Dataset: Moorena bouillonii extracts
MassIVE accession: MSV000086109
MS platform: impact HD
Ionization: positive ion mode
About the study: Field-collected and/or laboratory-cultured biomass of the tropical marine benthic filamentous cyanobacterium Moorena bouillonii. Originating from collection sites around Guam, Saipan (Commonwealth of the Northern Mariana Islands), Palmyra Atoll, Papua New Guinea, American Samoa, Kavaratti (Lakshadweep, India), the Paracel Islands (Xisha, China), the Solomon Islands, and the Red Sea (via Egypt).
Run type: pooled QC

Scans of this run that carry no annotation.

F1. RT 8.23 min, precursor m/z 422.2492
strong (>30%): 114.0998
medium (5-30%): 85.0591 114.0620 115.1038 123.0187 184.1135 193.0652 237.0965 293.1231 365.1844 419.2697 420.2701 422.2470

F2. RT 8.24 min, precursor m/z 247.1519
strong (>30%): 124.0611
medium (5-30%): 83.0285 107.0318 125.0643 148.0636 165.0920

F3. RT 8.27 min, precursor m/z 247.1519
strong (>30%): 124.0609
medium (5-30%): 107.0330 125.0638 148.0641 165.0919

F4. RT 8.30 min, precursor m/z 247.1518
strong (>30%): 124.0611
medium (5-30%): 83.0281 107.0326 148.0629 149.0661 165.0915

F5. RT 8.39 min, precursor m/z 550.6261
strong (>30%): 550.6273
weak (<5%): 195.0824 221.0997 298.3316 548.3265

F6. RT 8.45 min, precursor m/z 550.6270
strong (>30%): 550.6265
weak (<5%): 209.0590 307.1335

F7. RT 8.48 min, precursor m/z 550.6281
strong (>30%): 550.6283
weak (<5%): 123.0153 197.0624

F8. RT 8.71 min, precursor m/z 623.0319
strong (>30%): 477.9864 540.0031 623.0314
medium (5-30%): 269.9246 331.9459 351.9509 391.9682 393.9640 413.9706 415.9672 455.9844 475.9898 541.0074 558.0157

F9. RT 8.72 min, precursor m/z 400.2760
strong (>30%): 400.2764
medium (5-30%): 90.9479 364.3048
weak (<5%): 206.0991

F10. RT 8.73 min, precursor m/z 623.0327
strong (>30%): 477.9838 540.0046 558.0143 623.0320
medium (5-30%): 289.9336 331.9419 351.9518 393.9612 413.9725 415.9677 455.9818 457.9804 475.9901 541.0065

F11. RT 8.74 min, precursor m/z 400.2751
strong (>30%): 400.2749
medium (5-30%): 90.9459
weak (<5%): 181.0648 196.9779

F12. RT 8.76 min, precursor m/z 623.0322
strong (>30%): 477.9853 540.0039 623.0316
medium (5-30%): 289.9342 331.9429 393.9647 413.9717 415.9685 455.9821 457.9812 475.9900 541.0059 558.0154
weak (<5%): 351.9538

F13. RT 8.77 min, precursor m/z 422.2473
strong (>30%): 114.1008
medium (5-30%): 100.0813 115.1042 160.1103 177.0715 237.0945 365.1857 422.2463
weak (<5%): 419.2419

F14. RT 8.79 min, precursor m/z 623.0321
strong (>30%): 540.0046 558.0142 623.0315
medium (5-30%): 289.9307 331.9441 351.9513 393.9635 413.9702 415.9651 455.9854 457.9799 475.9911 477.9842 541.0097

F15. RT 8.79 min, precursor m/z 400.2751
strong (>30%): 400.2753
medium (5-30%): 158.9411
weak (<5%): 123.0184 137.0346

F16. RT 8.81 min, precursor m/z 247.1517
strong (>30%): 124.0608
medium (5-30%): 107.0321 148.0629
weak (<5%): 125.0646

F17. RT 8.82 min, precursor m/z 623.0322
strong (>30%): 540.0036 623.0309
medium (5-30%): 351.9505 373.9539 393.9644 413.9713 415.9656 455.9808 457.9789 475.9889 477.9846 541.0089 558.0139
weak (<5%): 289.9343

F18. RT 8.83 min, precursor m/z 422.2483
strong (>30%): 114.1006
medium (5-30%): 115.1038 160.1099 181.0693 237.0980 277.1270 321.1310 419.2626

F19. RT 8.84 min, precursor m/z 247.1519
strong (>30%): 124.0605
medium (5-30%): 107.0324 148.0620 165.0919

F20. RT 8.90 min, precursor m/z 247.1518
strong (>30%): 124.0603 148.0639
medium (5-30%): 107.0321 125.0633 165.0910

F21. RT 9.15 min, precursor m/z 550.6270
strong (>30%): 550.6284
weak (<5%): 175.0116 298.3377 355.0675

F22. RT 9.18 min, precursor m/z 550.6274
strong (>30%): 550.6281
medium (5-30%): 298.3339
weak (<5%): 125.0694 193.0626 196.9743 548.5092

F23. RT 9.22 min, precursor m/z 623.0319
strong (>30%): 477.9855 540.0046 623.0321
medium (5-30%): 289.9298 331.9442 351.9538 393.9647 413.9706 415.9649 455.9837 457.9787 475.9893 541.0067 558.0152

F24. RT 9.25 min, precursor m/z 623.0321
strong (>30%): 477.9857 540.0046 623.0323
medium (5-30%): 289.9305 331.9426 351.9516 393.9640 413.9711 415.9671 455.9829 475.9907 541.0069 558.0164
weak (<5%): 457.9798

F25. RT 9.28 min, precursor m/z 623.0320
strong (>30%): 477.9861 540.0044 623.0325
medium (5-30%): 289.9316 331.9439 351.9518 393.9642 413.9695 415.9669 455.9823 457.9793 475.9893 541.0071 558.0140

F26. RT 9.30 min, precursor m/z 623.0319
strong (>30%): 477.9854 540.0045 558.0158 623.0327
medium (5-30%): 289.9318 331.9445 351.9520 393.9637 413.9710 415.9669 455.9825 457.9783 475.9901 541.0069

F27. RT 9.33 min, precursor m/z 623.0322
strong (>30%): 477.9856 540.0040 558.0162 623.0317
medium (5-30%): 289.9310 331.9442 351.9505 393.9634 413.9709 415.9666 455.9820 475.9905 541.0062
weak (<5%): 353.9480

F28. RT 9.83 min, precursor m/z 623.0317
strong (>30%): 477.9850 540.0040 558.0152 623.0320
medium (5-30%): 289.9308 331.9441 351.9513 393.9639 413.9710 415.9666 455.9827 457.9798 475.9893 541.0065

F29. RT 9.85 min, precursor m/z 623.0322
strong (>30%): 477.9858 540.0046 623.0316
medium (5-30%): 289.9312 331.9442 351.9512 393.9640 413.9711 415.9663 455.9832 457.9787 475.9902 541.0071 558.0151

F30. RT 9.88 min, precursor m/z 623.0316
strong (>30%): 477.9859 540.0040 623.0317
medium (5-30%): 289.9310 331.9442 351.9502 393.9640 413.9711 415.9672 455.9833 457.9796 475.9897 541.0057 558.0150

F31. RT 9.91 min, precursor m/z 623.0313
strong (>30%): 477.9854 540.0038 623.0318
medium (5-30%): 289.9314 331.9441 351.9513 393.9638 413.9706 415.9668 455.9828 457.9794 475.9896 541.0065 558.0143

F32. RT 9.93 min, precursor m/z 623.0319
strong (>30%): 477.9851 540.0036 623.0312
medium (5-30%): 289.9315 331.9433 351.9510 393.9637 413.9708 415.9668 455.9832 457.9792 475.9892 541.0067 558.0146
